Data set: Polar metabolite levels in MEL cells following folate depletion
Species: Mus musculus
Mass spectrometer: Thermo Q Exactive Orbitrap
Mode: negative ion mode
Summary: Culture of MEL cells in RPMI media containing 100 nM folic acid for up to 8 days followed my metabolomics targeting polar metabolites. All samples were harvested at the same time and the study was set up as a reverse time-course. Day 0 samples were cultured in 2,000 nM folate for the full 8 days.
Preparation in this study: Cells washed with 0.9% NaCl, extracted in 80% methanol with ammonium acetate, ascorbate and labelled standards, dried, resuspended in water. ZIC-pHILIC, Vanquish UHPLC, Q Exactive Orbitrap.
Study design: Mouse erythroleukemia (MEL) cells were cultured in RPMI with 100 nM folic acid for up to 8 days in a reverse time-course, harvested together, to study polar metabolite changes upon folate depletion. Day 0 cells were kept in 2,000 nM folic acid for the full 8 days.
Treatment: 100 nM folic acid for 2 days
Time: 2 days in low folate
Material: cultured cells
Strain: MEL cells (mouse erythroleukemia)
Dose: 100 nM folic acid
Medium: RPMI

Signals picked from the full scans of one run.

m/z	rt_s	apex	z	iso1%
274.982	481	3.8e4	-	-
189.041	481	3.6e4	-	-
517.213	481	3.5e4	-	-
353.202	481	3.1e4	-	-
129.059	481	2.9e4	-	-
264.055	483	4.9e5	-	-
383.116	483	2.7e5	-	-
96.978	483	2.5e5	-	-
250.094	483	1.5e5	-	-
125.900	483	1.2e5	-	-
399.101	483	1.2e5	-	-
262.094	483	1.1e5	-	-
360.073	483	9.0e4	-	-
116.929	483	7.3e4	-	-
100.041	483	7.3e4	-	-
188.940	483	7.3e4	-	-
258.922	483	5.5e4	-	-
379.070	483	5.5e4	-	-
456.084	483	5.3e4	-	-
253.094	483	4.4e4	-	-
580.261	483	4.2e4	-	-
235.171	483	4.0e4	-	-
242.177	483	3.5e4	-	-
137.987	483	3.5e4	-	-
203.093	483	3.3e4	-	-
348.089	483	3.3e4	-	-
117.056	483	3.1e4	-	-
170.010	483	3.0e4	-	-
90.972	485	4.6e5	-	-
122.968	485	2.4e5	-	-
233.155	485	4.7e4	-	-
127.052	485	4.4e4	-	-
185.082	485	3.4e4	-	-
128.970	485	3.2e4	-	-
162.013	485	3.0e4	-	-
111.020	488	5.4e5	-	-
382.064	488	1.6e5	-	-
392.049	488	1.2e5	-	-
143.072	488	6.0e4	-	-
127.015	488	3.8e4	-	-
242.115	490	6.0e4	-	-
175.062	490	5.3e4	-	-
74.025	490	4.6e4	-	-
235.122	490	3.8e4	-	-
109.041	490	3.4e4	-	-
205.160	490	3.1e4	-	-
321.047	492	3.1e5	-	-
135.971	492	3.1e5	-	-
152.981	492	2.7e5	-	-
171.078	492	1.6e5	-	-
94.993	492	1.1e5	-	-
170.053	492	5.8e4	-	-
256.020	492	5.2e4	-	-
87.020	492	4.6e4	-	-
140.072	492	4.2e4	-	-
192.040	492	3.8e4	-	-
129.068	492	3.7e4	-	-
659.117	492	3.7e4	-	-
250.039	492	3.5e4	-	-
164.039	495	2.0e5	-	-
173.082	495	1.8e5	-	-
170.994	495	1.1e5	-	-
161.046	495	9.8e4	-	-
191.030	495	7.5e4	-	-
143.035	495	6.7e4	-	-
309.047	495	5.7e4	-	-
94.984	495	5.5e4	-	-
325.019	495	4.5e4	-	-
419.070	495	4.0e4	-	-
86.025	495	3.5e4	-	-
130.932	495	3.1e4	-	-
165.020	497	5.9e5	-	-
384.052	497	4.5e5	-	-
325.042	497	1.2e5	-	-
243.063	497	1.2e5	-	-
156.944	497	1.1e5	-	-
164.981	497	8.7e4	-	-
363.022	497	8.2e4	-	-
369.009	497	8.1e4	-	-
173.016	497	6.2e4	-	-
113.996	497	4.4e4	-	-
151.002	497	4.2e4	-	-
125.036	497	3.9e4	-	-
163.062	497	3.8e4	-	-
401.059	499	5.2e5	1	23
218.031	499	4.0e5	-	-
172.002	499	3.6e5	-	-
133.015	499	3.4e5	-	-
277.105	499	3.2e5	-	-
243.028	499	2.0e5	-	-
244.999	499	1.1e5	-	-
304.116	499	1.0e5	-	-
399.043	499	9.9e4	-	-
173.017	499	9.4e4	-	-
91.022	499	9.0e4	-	-
130.999	499	9.0e4	-	-
366.041	499	8.8e4	-	-
124.988	499	8.7e4	-	-
449.070	499	8.5e4	-	-
250.987	499	7.0e4	-	-
149.034	499	6.8e4	-	-
322.051	499	5.7e4	-	-
257.968	499	5.7e4	-	-
407.064	499	5.1e4	-	-
121.041	499	5.1e4	-	-
286.105	499	5.0e4	-	-
76.970	502	4.3e5	-	-
378.099	502	3.0e5	-	-
128.983	502	2.3e5	-	-
379.017	502	2.2e5	-	-
205.000	502	1.8e5	-	-
664.121	502	1.7e5	-	-
195.052	502	1.7e5	-	-
188.546	502	1.6e5	-	-
257.042	502	1.6e5	-	-
204.015	502	1.4e5	-	-
342.078	502	1.2e5	-	-
406.045	502	1.1e5	-	-
160.026	502	1.0e5	-	-
202.073	502	8.7e4	-	-
100.988	502	8.1e4	-	-
245.115	502	8.0e4	-	-
166.023	502	6.2e4	-	-
156.067	502	5.7e4	-	-
353.038	502	5.2e4	-	-
284.268	502	5.2e4	-	-
197.023	502	5.1e4	-	-
147.067	502	5.0e4	-	-
178.073	502	4.8e4	-	-
503.196	502	4.1e4	-	-
120.972	502	4.1e4	-	-
437.072	504	5.7e5	-	-
232.984	504	4.8e5	-	-
267.026	504	4.7e5	-	-
116.983	504	4.4e5	-	-
435.056	504	4.3e5	-	-
409.044	504	3.6e5	-	-
363.039	504	3.1e5	-	-
121.030	504	2.2e5	-	-
421.040	504	1.7e5	-	-
423.011	504	1.7e5	-	-
385.019	504	1.5e5	-	-
362.042	504	1.3e5	-	-
408.048	504	1.1e5	-	-
274.038	504	1.0e5	-	-
207.015	504	8.7e4	-	-
271.040	504	8.2e4	-	-
513.077	504	6.2e4	-	-
102.028	504	4.8e4	-	-
308.068	506	5.9e5	-	-
357.069	506	5.6e5	1	18
103.004	506	4.4e5	-	-
181.072	506	3.9e5	-	-
339.075	506	2.8e5	-	-
337.059	506	2.7e5	-	-
457.053	506	2.4e5	-	-
306.052	506	2.1e5	-	-
157.012	506	2.0e5	-	-
383.065	506	1.8e5	-	-
464.065	506	1.7e5	-	-
317.033	506	1.4e5	-	-
389.068	506	1.2e5	-	-
125.900	506	1.0e5	-	-
269.015	506	9.5e4	-	-
380.065	506	8.8e4	-	-
381.050	506	8.0e4	-	-
445.057	506	7.1e4	-	-
316.982	506	6.0e4	-	-
382.081	506	5.8e4	-	-
364.070	506	5.6e4	-	-
350.055	509	2.6e5	-	-
239.004	509	2.2e5	-	-
352.058	509	2.1e5	-	-
285.537	509	1.9e5	-	-
84.046	509	1.6e5	-	-
174.078	509	9.3e4	-	-
208.066	509	8.2e4	-	-
166.976	511	5.8e5	-	-
309.047	511	2.9e5	-	-
334.060	511	2.6e5	-	-
162.024	511	2.4e5	-	-
352.071	511	2.2e5	-	-
190.008	511	1.1e5	-	-
238.008	511	6.9e4	-	-
505.118	511	6.1e4	-	-
127.898	511	5.3e4	-	-
134.988	511	5.1e4	-	-
195.811	513	5.3e5	-	-
199.806	513	3.8e5	-	-
200.021	513	3.4e5	-	-
134.895	513	3.3e5	-	-
444.083	513	3.2e5	-	-
245.126	513	1.3e5	-	-
326.074	513	1.1e5	-	-
136.892	513	9.4e4	-	-
288.032	515	4.4e5	-	-
74.962	515	2.0e5	-	-
108.938	515	1.9e5	-	-
217.049	515	1.7e5	-	-
154.999	515	1.1e5	-	-
256.961	515	1.1e5	-	-
356.030	515	6.8e4	-	-
330.920	518	3.6e5	-	-
227.012	518	3.4e5	-	-
226.979	518	2.4e5	-	-
227.110	518	2.4e5	-	-
96.967	518	2.0e5	-	-
332.917	518	2.0e5	-	-
290.029	518	1.9e5	-	-
98.025	518	9.6e4	-	-
229.108	518	9.3e4	-	-
229.003	520	4.3e5	-	-
348.088	520	3.1e5	-	-
263.089	520	2.4e5	-	-
198.955	520	2.4e5	-	-
226.905	520	2.2e5	-	-
313.005	520	2.2e5	-	-
110.899	520	2.1e5	-	-
122.025	520	2.0e5	-	-
293.998	520	1.8e5	-	-
168.013	520	1.7e5	-	-
248.055	520	1.6e5	-	-
208.047	520	1.4e5	-	-
128.893	520	1.3e5	-	-
128.983	520	1.3e5	-	-
146.867	522	5.5e5	-	-
170.834	522	5.3e5	-	-
144.870	522	5.1e5	-	-
127.999	522	2.9e5	-	-
358.127	522	2.9e5	-	-
96.922	522	2.5e5	-	-
372.972	522	2.0e5	-	-
96.974	522	1.8e5	-	-
113.000	522	1.7e5	-	-
225.995	522	1.7e5	-	-
244.005	522	1.6e5	-	-
144.957	522	1.5e5	-	-
127.015	522	1.4e5	-	-
508.068	522	5.4e4	-	-
283.031	525	6.0e5	-	-
210.932	525	4.3e5	-	-
246.058	525	4.1e5	-	-
108.902	525	3.7e5	-	-
252.942	525	3.6e5	-	-
196.986	525	3.6e5	-	-
328.063	525	3.4e5	-	-
172.831	525	3.3e5	-	-
116.036	525	2.8e5	-	-
210.034	525	2.6e5	-	-
361.009	525	2.4e5	-	-
210.991	525	2.3e5	-	-
318.011	525	2.3e5	-	-
166.015	525	2.1e5	-	-
148.864	525	1.9e5	-	-
130.890	525	1.9e5	-	-
74.940	525	1.6e5	-	-
172.026	525	1.5e5	-	-
208.003	525	1.3e5	-	-
282.034	525	1.3e5	-	-
254.939	525	1.2e5	-	-
162.041	525	1.1e5	-	-
152.036	525	9.5e4	-	-
88.004	527	5.9e5	-	-
72.943	527	5.6e5	-	-
247.005	527	5.5e5	-	-
242.008	527	4.8e5	-	-
182.989	527	4.7e5	-	-
168.837	527	3.9e5	-	-
70.946	527	3.4e5	-	-
130.958	527	3.1e5	-	-
207.015	527	2.7e5	-	-
160.843	527	2.6e5	-	-
188.021	527	2.3e5	-	-
120.013	527	2.1e5	-	-
212.003	527	2.0e5	-	-
142.051	527	1.8e5	-	-
73.030	527	1.5e5	-	-
349.074	527	1.4e5	-	-
236.078	527	1.3e5	-	-
183.007	527	1.2e5	-	-
158.994	527	1.1e5	-	-
223.998	529	5.5e5	-	-
347.077	529	3.9e5	-	-
75.009	529	3.8e5	-	-
82.954	529	3.1e5	-	-
124.988	529	3.0e5	-	-
152.996	529	2.6e5	-	-
126.904	529	2.5e5	-	-
134.046	529	2.2e5	-	-
128.901	529	2.1e5	-	-
371.085	529	1.9e5	-	-
158.083	529	1.7e5	-	-
214.928	529	1.6e5	-	-
99.970	529	1.1e5	-	-
366.110	531	6.0e5	-	-
439.150	531	5.3e5	-	-
350.032	531	4.9e5	-	-
166.028	531	4.6e5	-	-
323.080	531	4.0e5	-	-
162.840	531	3.8e5	-	-
136.864	531	3.6e5	-	-
90.028	531	2.2e5	-	-
96.973	531	2.1e5	-	-
118.015	531	1.9e5	-	-
168.025	531	1.3e5	-	-
322.084	531	1.2e5	-	-
607.136	531	1.1e5	-	-
549.176	534	4.5e5	-	-
199.806	534	3.7e5	-	-
352.029	534	3.1e5	-	-
274.982	534	2.7e5	-	-
129.056	534	2.5e5	-	-
74.962	534	1.8e5	-	-
281.249	534	1.2e5	-	-
154.015	534	1.2e5	-	-
108.938	534	1.1e5	-	-
175.073	534	6.9e4	-	-
766.115	536	5.9e5	1	23
448.124	536	2.9e5	-	-
331.556	536	2.8e5	2	33
228.966	536	2.0e5	-	-
411.167	536	1.5e5	-	-
162.071	536	1.5e5	-	-
551.173	536	1.4e5	-	-
230.020	536	1.4e5	-	-
171.067	536	1.4e5	-	-
125.001	536	1.3e5	-	-
346.091	536	1.2e5	-	-
292.032	536	1.2e5	-	-
513.200	536	1.1e5	-	-
302.102	536	1.1e5	-	-
80.965	536	8.5e4	-	-
128.983	536	8.1e4	-	-
316.118	538	5.9e5	-	-
254.698	538	5.6e5	3	32
192.989	538	4.9e5	-	-
396.097	538	4.0e5	-	-
226.049	538	3.3e5	-	-
110.025	538	3.1e5	-	-
428.111	538	3.1e5	-	-
430.114	538	2.8e5	-	-
468.106	538	2.1e5	-	-
96.978	538	2.0e5	-	-
237.125	538	2.0e5	-	-
188.010	538	1.8e5	-	-
447.140	538	1.7e5	-	-
78.959	538	1.6e5	-	-
116.072	538	1.5e5	-	-
249.110	538	1.5e5	-	-
241.073	538	1.4e5	-	-
386.124	538	1.4e5	-	-
466.135	538	1.3e5	-	-
346.129	538	1.3e5	-	-
156.031	538	1.1e5	-	-
484.101	538	8.9e4	-	-
156.067	538	8.1e4	-	-
138.020	538	7.7e4	-	-
328.118	540	4.1e5	-	-
387.155	540	3.1e5	-	-
170.044	540	2.1e5	-	-
100.004	540	1.6e5	-	-
383.102	540	1.5e5	-	-
115.040	540	1.4e5	-	-
102.056	540	1.4e5	-	-
241.218	540	1.2e5	-	-
199.171	540	1.2e5	-	-
403.030	540	1.2e5	-	-
304.068	540	1.2e5	-	-
131.048	540	1.2e5	-	-
511.103	540	9.9e4	2	41
181.028	540	8.6e4	-	-
146.046	540	7.9e4	-	-
353.038	540	7.4e4	-	-
254.016	543	5.9e5	-	-
391.066	543	2.9e5	-	-
357.069	543	2.5e5	-	-
378.086	543	2.5e5	-	-
352.095	543	2.1e5	-	-
125.900	543	1.6e5	-	-
143.108	543	1.3e5	-	-
136.041	543	9.8e4	-	-
364.070	543	6.8e4	-	-
345.144	543	6.7e4	-	-
506.082	543	4.0e4	-	-
510.129	543	3.7e4	-	-
89.044	545	4.7e5	-	-
243.028	545	3.5e5	-	-
92.048	545	2.8e5	-	-
365.055	545	2.8e5	-	-
157.124	545	2.1e5	-	-
353.074	545	1.9e5	-	-
248.024	545	1.7e5	-	-
268.105	545	1.6e5	-	-
236.005	545	1.3e5	-	-
171.140	545	1.0e5	-	-
116.973	545	9.5e4	-	-
371.085	545	8.9e4	-	-
294.180	545	8.9e4	-	-
307.061	545	8.9e4	-	-
169.099	545	8.3e4	-	-
